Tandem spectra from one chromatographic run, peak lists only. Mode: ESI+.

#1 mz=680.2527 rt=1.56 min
337.102, 39.55
338.106, 9.27
365.133, 100.00
366.135, 14.79

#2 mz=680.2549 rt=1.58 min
337.104, 60.64
338.105, 15.37
365.134, 100.00
366.137, 22.22

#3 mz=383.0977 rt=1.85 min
105.034, 10.53
149.056, 100.00
149.120, 8.95
173.889, 9.23
199.041, 16.21
225.064, 10.06
237.051, 8.29
339.219, 11.83
355.100, 10.25
361.254, 12.77

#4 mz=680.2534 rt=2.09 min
337.101, 54.93
338.105, 8.22
365.134, 100.00
366.137, 28.78
367.138, 4.44

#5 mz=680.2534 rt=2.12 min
337.103, 54.83
338.104, 10.17
365.134, 100.00
366.139, 26.07

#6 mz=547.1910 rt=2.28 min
233.077, 11.58
337.103, 100.00
338.104, 17.65

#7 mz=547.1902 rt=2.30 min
233.073, 10.41
283.074, 5.16
337.101, 100.00
338.103, 22.22
339.101, 6.41
361.028, 4.79

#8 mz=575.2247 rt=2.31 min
217.940, 9.13
261.109, 29.20
262.107, 6.33
331.206, 6.33
337.102, 57.86
339.114, 7.23
365.137, 100.00
366.138, 8.14
421.190, 6.06
470.894, 6.96

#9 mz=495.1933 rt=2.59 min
142.932, 7.65
149.055, 17.41
185.100, 9.34
215.096, 7.01
337.024, 7.33
337.102, 100.00
338.101, 14.83
355.042, 6.77
368.956, 7.25
414.846, 7.73

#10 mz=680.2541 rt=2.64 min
337.104, 44.41
338.102, 8.06
365.135, 100.00
366.138, 20.98

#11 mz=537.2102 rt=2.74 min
220.981, 8.07
223.090, 12.76
225.102, 9.08
325.200, 11.25
337.104, 100.00
338.107, 18.68
365.140, 9.44
381.842, 8.94
417.080, 8.51
535.182, 10.38

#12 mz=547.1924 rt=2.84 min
233.076, 16.11
337.102, 100.00
338.109, 25.95

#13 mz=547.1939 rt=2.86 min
233.077, 13.28
337.103, 100.00
338.108, 20.62

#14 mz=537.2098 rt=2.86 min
106.059, 4.92
223.087, 14.22
319.062, 4.43
337.104, 100.00
338.102, 32.18
363.050, 5.52
365.138, 8.45
375.140, 4.72
424.927, 4.62
457.167, 4.72

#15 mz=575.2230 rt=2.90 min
165.087, 5.80
246.016, 4.07
261.103, 25.05
337.100, 75.88
338.107, 25.37
365.133, 100.00
366.138, 10.89
367.137, 5.62
374.098, 4.07
445.112, 4.87

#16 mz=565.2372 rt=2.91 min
251.121, 100.00
252.131, 14.14
267.016, 8.51
319.981, 7.82
337.103, 27.08
338.101, 12.24
347.017, 7.64
365.135, 44.36
384.029, 8.39
479.080, 8.07

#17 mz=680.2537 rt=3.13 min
337.104, 31.98
338.104, 7.70
365.134, 100.00
366.139, 20.00

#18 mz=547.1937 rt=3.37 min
233.073, 11.64
235.092, 4.14
337.102, 100.00
338.104, 17.08
365.132, 4.14

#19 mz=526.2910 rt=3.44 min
167.075, 11.83
181.048, 16.59
231.051, 30.04
249.066, 17.26
267.159, 10.53
279.122, 13.73
281.136, 15.16
333.227, 8.02
389.077, 7.41
526.288, 100.00

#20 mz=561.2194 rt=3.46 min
181.047, 12.89
182.055, 11.85
213.038, 14.07
231.052, 28.86
249.063, 100.00
321.131, 21.53
337.103, 65.14
338.114, 13.88
365.124, 17.93
387.129, 64.60

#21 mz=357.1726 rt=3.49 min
105.029, 100.00
163.074, 29.83
181.050, 15.72
197.013, 14.48
197.063, 19.36
199.064, 21.31
215.056, 15.81
217.073, 60.06
233.084, 14.29
235.085, 22.29

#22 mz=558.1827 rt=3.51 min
149.058, 17.68
181.046, 100.00
182.047, 12.24
199.058, 16.08
200.066, 8.80
211.133, 28.39
236.157, 11.04
316.118, 8.64
337.102, 16.72
475.657, 8.80

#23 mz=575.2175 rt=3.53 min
147.060, 8.54
149.059, 12.12
233.072, 10.08
261.108, 49.51
265.134, 11.49
337.102, 85.99
338.104, 11.83
365.134, 100.00
366.131, 16.88
435.083, 8.26

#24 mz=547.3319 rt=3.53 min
233.076, 13.59
337.101, 100.00
338.101, 15.01
339.107, 4.86
401.155, 6.15

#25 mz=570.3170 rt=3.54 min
167.071, 18.55
181.046, 14.49
204.077, 15.84
249.109, 100.00
250.115, 19.42
308.157, 11.60
323.154, 13.62
325.189, 11.88
337.100, 28.88
386.165, 11.98

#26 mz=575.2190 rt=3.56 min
226.073, 12.83
261.111, 24.13
267.154, 10.83
287.050, 10.66
325.190, 11.39
333.984, 10.19
337.100, 100.00
338.101, 19.97
365.134, 89.26
366.140, 42.33

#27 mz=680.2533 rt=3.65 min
337.102, 38.60
338.107, 7.14
365.134, 100.00
366.137, 21.70

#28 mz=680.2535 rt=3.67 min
337.103, 58.11
338.106, 13.65
365.134, 100.00
366.137, 21.15

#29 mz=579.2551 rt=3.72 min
243.097, 6.11
263.133, 10.72
265.138, 58.06
267.152, 66.65
337.102, 100.00
337.162, 6.27
338.105, 25.44
365.129, 13.71
366.137, 13.20
577.223, 23.18

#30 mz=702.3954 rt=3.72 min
163.072, 100.00
181.049, 29.74
261.076, 23.73
337.112, 27.95
356.275, 18.85
365.131, 51.21
389.097, 21.30
399.108, 19.68
411.954, 18.85
702.395, 64.39

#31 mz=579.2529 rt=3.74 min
265.138, 100.00
266.141, 14.55
267.155, 25.27
268.160, 4.85
301.096, 4.32
337.102, 65.48
338.105, 14.50
365.139, 8.51
577.221, 14.38

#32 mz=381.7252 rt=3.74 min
133.083, 32.39
149.057, 100.00
177.113, 50.47
197.084, 27.23
211.084, 31.22
231.138, 25.81
233.067, 29.34
267.099, 30.27
359.181, 39.89
365.186, 36.38

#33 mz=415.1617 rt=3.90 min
153.017, 4.90
189.041, 8.81
209.046, 16.63
227.056, 49.12
233.074, 7.77
245.067, 100.00
246.071, 8.40
263.078, 69.78
264.081, 4.72
281.087, 6.46

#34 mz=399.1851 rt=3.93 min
191.071, 11.16
193.070, 9.97
211.089, 72.85
212.081, 13.21
229.089, 100.00
230.091, 21.40
231.086, 9.36
247.099, 73.78
248.101, 20.92
399.185, 13.50

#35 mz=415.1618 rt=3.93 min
189.041, 4.15
209.045, 19.38
227.057, 38.40
228.059, 5.75
233.079, 5.90
245.067, 100.00
246.071, 5.62
263.078, 63.04
264.079, 10.52
281.086, 6.48

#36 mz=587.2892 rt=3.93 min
245.065, 5.99
247.102, 12.26
263.076, 7.17
337.101, 5.15
381.174, 10.82
382.176, 7.46
399.184, 100.00
400.188, 44.02
401.185, 12.56
415.161, 6.16

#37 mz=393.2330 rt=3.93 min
178.116, 39.21
191.067, 8.40
195.109, 7.78
203.114, 8.97
205.128, 100.00
227.055, 13.23
229.087, 7.50
281.133, 7.64
377.201, 7.50
391.206, 10.36

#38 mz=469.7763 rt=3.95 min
133.083, 100.00
151.038, 41.43
177.110, 84.28
239.144, 37.87
249.101, 35.72
261.106, 41.19
265.162, 60.01
467.222, 42.85
468.238, 36.18
468.263, 55.47

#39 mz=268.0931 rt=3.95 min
98.972, 12.63
107.044, 100.00
149.056, 16.11
153.010, 10.86
158.992, 33.15
177.001, 15.76
189.018, 15.26
199.028, 16.67
207.030, 18.03
249.142, 13.70

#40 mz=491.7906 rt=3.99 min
133.082, 100.00
144.072, 22.30
177.110, 65.82
221.135, 39.23
233.076, 59.77
239.141, 18.35
279.118, 48.46
281.131, 32.52
285.066, 23.18
489.301, 19.89

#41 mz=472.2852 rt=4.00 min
107.043, 16.74
233.076, 93.41
261.108, 100.00
262.114, 15.01
263.124, 75.98
264.126, 21.61
265.132, 20.24
268.094, 14.06
364.137, 16.50
469.276, 8.61

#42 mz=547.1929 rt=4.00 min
233.075, 11.54
337.102, 100.00
338.104, 21.20

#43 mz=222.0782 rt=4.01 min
105.030, 62.55
149.056, 18.36
163.018, 11.66
165.059, 9.31
181.031, 26.46
183.036, 7.71
199.042, 100.00
200.043, 35.94
201.041, 7.84
207.047, 8.10

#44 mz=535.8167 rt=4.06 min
133.081, 93.12
177.108, 100.00
221.138, 33.57
233.074, 47.97
283.177, 39.60
323.142, 44.43
323.177, 33.33
325.158, 28.00
325.195, 44.82
337.105, 20.19

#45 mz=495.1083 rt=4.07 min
107.047, 12.98
133.061, 33.69
151.038, 26.86
160.984, 14.22
178.997, 17.25
191.101, 16.00
215.021, 40.45
267.050, 40.53
285.060, 100.00
303.035, 26.05

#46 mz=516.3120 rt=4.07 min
87.049, 9.67
133.083, 12.04
177.106, 14.54
232.913, 9.80
233.074, 30.69
279.164, 10.50
305.133, 100.00
306.138, 13.77
337.110, 9.86
365.018, 11.40

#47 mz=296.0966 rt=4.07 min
105.026, 13.78
160.984, 14.58
178.997, 21.86
197.009, 40.70
215.021, 100.00
233.029, 11.25
235.125, 16.16
237.095, 11.54
249.041, 19.41
285.063, 13.85

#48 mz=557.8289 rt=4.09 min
133.082, 100.00
144.072, 20.42
177.108, 85.40
195.119, 19.95
221.136, 15.08
233.079, 27.20
283.171, 25.76
337.101, 24.43
347.011, 20.52
365.021, 28.25

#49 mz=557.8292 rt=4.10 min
89.054, 21.48
133.082, 100.00
155.097, 14.73
177.109, 64.55
221.132, 21.48
305.125, 12.51
347.183, 13.66
349.192, 13.75
515.151, 12.02
549.319, 18.19

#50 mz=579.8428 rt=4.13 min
89.053, 18.21
133.081, 39.58
177.108, 52.69
267.155, 34.03
283.174, 14.34
337.101, 100.00
338.102, 26.71
365.130, 27.71
366.134, 29.64
367.139, 17.10

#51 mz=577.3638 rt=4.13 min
133.082, 18.62
233.076, 6.47
261.105, 9.65
263.124, 5.25
267.153, 5.96
337.104, 39.84
338.104, 12.29
365.135, 100.00
366.135, 41.28
367.144, 6.68

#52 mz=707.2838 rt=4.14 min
181.042, 8.77
365.133, 100.00
366.135, 34.30
367.136, 4.42
391.168, 10.40
391.209, 6.28
393.180, 4.09
423.095, 4.18

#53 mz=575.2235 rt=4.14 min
233.076, 4.47
243.097, 4.05
261.105, 13.34
263.084, 5.90
263.122, 4.19
337.103, 41.80
365.134, 100.00
366.140, 24.17

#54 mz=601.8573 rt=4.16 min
133.081, 71.97
151.037, 15.95
155.101, 16.52
177.109, 69.73
261.111, 18.91
283.169, 24.27
337.100, 17.53
365.135, 100.00
366.135, 15.95
437.238, 16.52

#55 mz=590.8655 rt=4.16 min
80.051, 12.56
133.083, 25.93
177.105, 19.53
277.102, 94.19
277.139, 17.26
279.153, 29.17
337.106, 66.06
349.195, 22.53
365.134, 100.00
366.126, 16.28

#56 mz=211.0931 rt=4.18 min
77.035, 13.50
78.036, 7.39
105.029, 100.00
106.035, 11.31
149.056, 19.53
153.009, 7.62
191.052, 13.57
192.054, 8.60
199.043, 8.52
209.068, 11.46

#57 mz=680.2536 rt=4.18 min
337.101, 42.04
338.106, 10.87
365.133, 100.00
366.135, 18.35

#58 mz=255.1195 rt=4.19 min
77.033, 7.26
97.058, 8.12
103.055, 9.92
105.029, 100.00
119.083, 7.48
123.077, 7.76
135.076, 9.27
149.055, 21.57
199.041, 7.33
209.062, 16.75

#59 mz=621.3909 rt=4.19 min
133.082, 20.67
159.097, 13.11
177.106, 31.32
221.135, 19.31
277.103, 100.00
277.140, 11.50
305.139, 15.31
307.150, 15.44
337.103, 32.62
365.138, 17.83

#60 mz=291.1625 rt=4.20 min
157.067, 12.95
175.078, 15.82
193.090, 100.00
194.090, 19.17
195.090, 11.94
209.066, 24.15
231.107, 11.52
255.144, 12.60
273.153, 14.76
274.157, 8.92

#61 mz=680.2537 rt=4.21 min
337.102, 49.85
338.107, 11.15
365.133, 100.00
366.137, 26.22

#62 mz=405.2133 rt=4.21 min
149.057, 6.56
155.032, 5.80
164.917, 4.80
173.046, 14.31
191.055, 29.81
209.067, 100.00
210.070, 5.24
215.021, 8.51
227.079, 10.63
301.068, 4.77

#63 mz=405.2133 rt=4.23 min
105.029, 7.92
155.034, 7.43
165.051, 8.11
173.045, 16.33
174.064, 8.36
191.058, 21.17
209.066, 100.00
223.069, 7.61
287.100, 7.18
390.192, 7.61

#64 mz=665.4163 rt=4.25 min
133.082, 19.95
177.109, 22.07
191.070, 10.01
323.140, 30.83
337.102, 63.72
349.198, 100.00
350.193, 19.80
351.207, 40.26
353.076, 16.85
365.136, 10.38

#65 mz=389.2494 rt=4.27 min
105.027, 9.86
149.054, 5.42
153.086, 5.74
202.062, 5.14
207.241, 6.11
225.091, 4.63
273.156, 4.95
289.058, 5.23
331.205, 4.82
389.250, 100.00

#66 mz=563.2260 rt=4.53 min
235.133, 4.22
247.099, 5.15
250.108, 6.88
325.668, 4.88
326.108, 4.67
337.103, 100.00
338.103, 15.01
343.153, 4.46
361.957, 4.39
365.141, 8.13

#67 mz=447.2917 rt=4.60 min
125.061, 3.58
125.090, 6.96
140.073, 4.66
152.051, 3.83
161.015, 4.15
167.066, 4.50
171.097, 4.76
245.134, 5.98
346.189, 3.87
447.292, 100.00

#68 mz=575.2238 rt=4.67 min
233.076, 6.15
261.106, 35.21
262.112, 8.96
337.103, 100.00
338.106, 25.88
365.133, 41.80
366.139, 8.75

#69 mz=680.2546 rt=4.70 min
337.102, 43.43
338.105, 8.16
365.134, 100.00
366.137, 19.29

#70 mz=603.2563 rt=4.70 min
261.105, 14.73
365.133, 100.00
366.134, 21.35

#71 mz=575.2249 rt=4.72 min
261.108, 36.04
337.102, 100.00
338.106, 26.54
365.134, 26.98
366.133, 7.04

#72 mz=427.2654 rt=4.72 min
107.081, 10.06
131.079, 10.06
152.993, 9.82
215.024, 10.96
245.066, 10.23
247.098, 10.71
263.069, 10.14
280.064, 9.66
425.212, 12.26
427.267, 100.00

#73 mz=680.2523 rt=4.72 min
337.102, 55.81
338.107, 9.31
365.133, 100.00
366.138, 24.54

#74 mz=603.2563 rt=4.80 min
261.106, 18.88
365.134, 100.00
366.138, 16.72

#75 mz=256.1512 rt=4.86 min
77.036, 9.01
105.029, 100.00
106.033, 14.65
123.042, 4.22
160.988, 6.71
163.070, 6.00
178.997, 5.69
197.007, 6.63
215.020, 14.58

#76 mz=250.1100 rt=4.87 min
105.028, 88.28
135.045, 33.30
145.009, 17.75
163.072, 26.66
199.040, 100.00
200.042, 45.80
201.040, 29.20
219.048, 16.52
221.062, 31.13
239.073, 65.04

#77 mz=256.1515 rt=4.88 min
77.034, 8.15
105.029, 100.00
106.033, 5.08
163.074, 11.57
197.009, 10.24
202.015, 6.44
215.020, 19.07

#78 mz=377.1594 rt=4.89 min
105.026, 37.28
197.012, 33.89
197.080, 34.74
209.065, 28.93
215.021, 97.46
258.101, 100.00
277.075, 28.81
295.082, 75.44
313.093, 41.53
375.210, 21.72

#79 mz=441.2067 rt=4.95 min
213.110, 13.56
229.056, 7.35
233.084, 23.44
247.092, 9.60
261.109, 11.85
267.099, 13.13
271.099, 8.90
285.110, 15.87
385.168, 14.37
441.208, 100.00

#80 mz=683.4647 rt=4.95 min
337.100, 12.51
338.107, 10.92
353.226, 100.00
354.230, 22.45
365.135, 20.74
366.135, 23.03
369.191, 5.07
371.227, 14.65
387.210, 5.11

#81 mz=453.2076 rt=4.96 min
205.070, 12.45
209.075, 9.52
260.130, 8.92
261.102, 8.02
287.115, 9.89
293.155, 8.25
351.185, 9.30
353.215, 9.97
451.275, 23.24
453.207, 100.00

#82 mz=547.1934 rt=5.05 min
233.075, 22.72
337.102, 100.00
338.104, 14.45

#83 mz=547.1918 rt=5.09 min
233.074, 11.05
337.101, 100.00
338.105, 16.99

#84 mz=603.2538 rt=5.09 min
259.089, 15.17
261.108, 11.50
289.141, 5.30
337.111, 8.09
365.134, 100.00
366.139, 12.68
367.137, 5.16

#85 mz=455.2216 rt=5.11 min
125.091, 14.42
189.116, 14.17
211.092, 39.65
229.089, 13.18
231.090, 8.89
245.138, 13.84
247.099, 33.42
267.112, 28.69
285.113, 23.39
455.222, 100.00

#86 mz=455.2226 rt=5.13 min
125.090, 17.30
211.089, 33.86
229.089, 62.30
245.135, 19.92
247.102, 44.90
267.107, 23.66
285.115, 43.63
286.115, 12.94
287.115, 12.41
455.220, 100.00

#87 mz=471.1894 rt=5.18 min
209.045, 18.29
227.054, 36.69
227.123, 10.39
245.067, 100.00
261.104, 41.06
263.076, 68.70
283.081, 17.80
301.093, 50.73
319.102, 35.23
471.187, 46.36

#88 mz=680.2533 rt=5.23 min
337.103, 48.80
338.105, 9.45
365.134, 100.00
366.137, 24.55

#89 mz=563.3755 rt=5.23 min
143.083, 3.42
164.917, 3.73
201.130, 2.94
337.104, 6.98
338.111, 5.77
365.132, 7.15
423.188, 2.76
531.159, 3.37
561.336, 7.26
563.370, 100.00

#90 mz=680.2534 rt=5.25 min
337.103, 47.22
338.106, 11.07
365.133, 100.00
366.137, 21.00

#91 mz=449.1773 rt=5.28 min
105.030, 5.66
137.060, 6.60
149.055, 13.46
197.008, 7.48
215.055, 6.21
227.124, 5.99
289.119, 6.05
333.094, 33.86
334.091, 8.36
449.173, 100.00

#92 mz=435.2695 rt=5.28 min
97.095, 9.93
149.057, 17.50
223.094, 14.20
225.053, 11.50
229.128, 17.25
249.155, 11.07
296.081, 10.11
331.227, 9.58
433.236, 11.15
435.267, 100.00

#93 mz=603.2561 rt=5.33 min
148.086, 6.37
164.916, 11.25
261.108, 32.59
263.159, 7.54
324.115, 9.19
331.166, 7.25
337.099, 23.45
365.136, 100.00
366.137, 15.67
367.152, 8.07

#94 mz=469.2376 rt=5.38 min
109.957, 39.15
202.088, 39.93
259.152, 41.81
261.111, 100.00
267.051, 39.93
267.122, 87.85
281.048, 39.54
351.172, 45.62
455.226, 41.81
469.242, 86.28

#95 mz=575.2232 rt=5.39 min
95.045, 4.80
233.075, 4.64
261.106, 47.22
262.112, 4.30
337.102, 100.00
338.107, 26.07
365.134, 65.38
366.136, 13.95

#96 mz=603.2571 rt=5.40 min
117.070, 5.94
125.090, 6.05
241.152, 6.00
261.116, 16.03
291.149, 6.16
314.127, 5.84
337.103, 25.05
365.132, 100.00
366.139, 17.09
504.155, 6.58

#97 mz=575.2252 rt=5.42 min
261.107, 49.66
262.108, 4.21
337.102, 100.00
338.108, 11.41
365.136, 52.20
366.136, 16.02

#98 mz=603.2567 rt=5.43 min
215.088, 5.26
227.131, 4.57
245.146, 4.41
261.108, 21.74
287.129, 4.33
306.094, 4.61
337.104, 8.02
365.134, 100.00
366.135, 15.84
601.345, 5.74

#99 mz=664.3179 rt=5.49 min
227.140, 10.39
287.164, 5.10
337.102, 47.92
338.109, 12.29
353.098, 100.00
354.102, 9.34
365.133, 4.31

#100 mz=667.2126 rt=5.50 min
337.103, 49.58
338.106, 9.48
353.097, 100.00
354.101, 19.42
549.228, 4.09
609.251, 6.49

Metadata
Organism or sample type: Homo sapiens
Acquired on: maXis
Study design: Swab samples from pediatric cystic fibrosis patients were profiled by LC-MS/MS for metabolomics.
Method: maXis LC-MS/MS
Clinical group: pediatric cystic fibrosis
Study: Pediatric CF samples
Keywords: Cystic fibrosis, pediatric
Accession: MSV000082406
